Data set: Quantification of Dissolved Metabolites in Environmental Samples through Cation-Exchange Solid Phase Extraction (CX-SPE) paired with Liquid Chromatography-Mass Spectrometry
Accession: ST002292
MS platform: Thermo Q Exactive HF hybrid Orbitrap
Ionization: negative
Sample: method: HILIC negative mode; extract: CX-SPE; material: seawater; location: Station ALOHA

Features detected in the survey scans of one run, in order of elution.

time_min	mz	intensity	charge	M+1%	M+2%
2.29	202.020	1.3e5	-	-	-
2.29	171.029	1.2e5	-	-	-
2.29	170.082	1.2e5	-	-	-
2.30	88.987	5.9e4	-	-	-
2.32	149.046	1.4e5	-	-	-
2.32	125.035	1.4e5	-	-	-
2.32	119.024	1.2e5	-	-	-
2.32	76.987	1.1e5	-	-	-
2.32	104.024	8.4e4	-	-	-
2.32	79.029	7.8e4	-	-	-
2.32	151.051	7.0e4	-	-	-
2.32	312.172	6.9e4	-	-	-
2.32	268.062	6.9e4	-	-	-
2.32	191.057	6.0e4	-	-	-
2.32	227.268	5.9e4	-	-	-
2.32	139.050	5.7e4	-	-	-
2.32	215.056	4.9e4	-	-	-
2.33	76.003	8.8e4	-	-	-
2.33	152.046	7.8e4	-	-	-
2.33	183.004	7.5e4	-	-	-
2.33	203.009	4.9e4	-	-	-
2.33	343.995	4.9e4	-	-	-
2.35	85.028	3.4e5	-	-	-
2.35	213.015	2.4e5	1	13	12
2.35	334.032	9.8e4	-	-	-
2.35	217.007	9.6e4	-	-	-
2.35	420.171	6.2e4	-	-	-
2.35	283.058	4.9e4	-	-	-
2.35	88.003	4.8e4	-	-	-
2.37	169.098	3.8e5	-	-	-
2.37	167.053	1.7e5	-	-	-
2.37	156.066	9.1e4	-	-	-
2.38	227.129	1.4e5	-	-	-
2.38	143.034	1.3e5	-	-	-
2.38	133.991	6.1e4	-	-	-
2.40	203.507	4.9e4	-	-	-
2.41	96.969	5.4e4	-	-	-
2.43	114.935	1.9e5	-	-	-
2.44	170.996	3.8e5	-	-	-
2.44	151.006	2.7e5	-	-	-
2.44	196.036	6.4e4	-	-	-
2.44	198.004	5.4e4	-	-	-
2.44	227.264	4.7e4	-	-	-
2.46	110.071	8.3e4	-	-	-
2.46	174.954	4.4e4	-	-	-
2.48	179.057	6.4e4	-	-	-
2.48	61.027	6.1e4	-	-	-
2.49	156.996	2.2e5	-	-	-
2.49	241.018	5.8e4	-	-	-
2.49	178.054	5.1e4	-	-	-
2.51	170.060	1.5e5	-	-	-
2.51	236.906	1.4e5	-	-	-
2.51	195.926	1.3e5	-	-	-
2.51	185.986	9.6e4	-	-	-
2.51	122.024	7.0e4	-	-	-
2.51	235.954	6.4e4	-	-	-
2.51	166.957	6.2e4	-	-	-
2.51	146.965	5.6e4	-	-	-
2.51	225.019	5.3e4	-	-	-
2.52	421.170	5.2e4	-	-	-
2.52	61.003	4.6e4	-	-	-
2.56	229.037	5.5e4	-	-	-
2.57	212.019	5.2e4	-	-	-
2.59	170.101	4.6e4	-	-	-
2.60	241.218	4.8e4	-	-	-
2.62	201.012	1.2e5	-	-	-
2.62	91.039	4.6e4	-	-	-
2.63	188.919	5.2e4	-	-	-
2.65	194.906	1.2e5	-	-	-
2.66	152.986	5.1e4	-	-	-
2.68	114.935	3.4e5	-	-	-
2.68	125.899	4.8e4	-	-	-
2.70	87.044	3.4e5	-	-	-
2.70	94.040	7.1e4	-	-	-
2.71	90.009	2.7e5	-	-	-
2.71	134.071	1.2e5	-	-	-
2.71	99.055	6.2e4	-	-	-
2.71	92.032	5.3e4	-	-	-
2.71	190.917	4.7e4	-	-	-
2.73	131.070	2.3e5	-	-	-
2.73	208.934	1.6e5	-	-	-
2.73	212.016	7.0e4	-	-	-
2.73	312.012	6.5e4	-	-	-
2.73	144.975	6.5e4	-	-	-
2.73	232.925	5.8e4	-	-	-
2.73	227.260	5.7e4	-	-	-
2.74	389.814	1.6e5	-	-	-
2.74	188.939	7.2e4	-	-	-
2.74	286.913	5.4e4	-	-	-
2.74	239.093	4.8e4	-	-	-
2.76	61.027	7.7e4	-	-	-
2.78	210.932	7.6e4	-	-	-
2.78	212.874	7.0e4	-	-	-
2.79	226.010	7.8e4	-	-	-
2.79	144.045	5.2e4	-	-	-
2.81	69.008	1.6e5	-	-	-
2.81	190.073	1.6e5	-	-	-
2.81	76.987	1.1e5	-	-	-
2.81	199.073	6.3e4	-	-	-
2.81	227.105	6.2e4	-	-	-
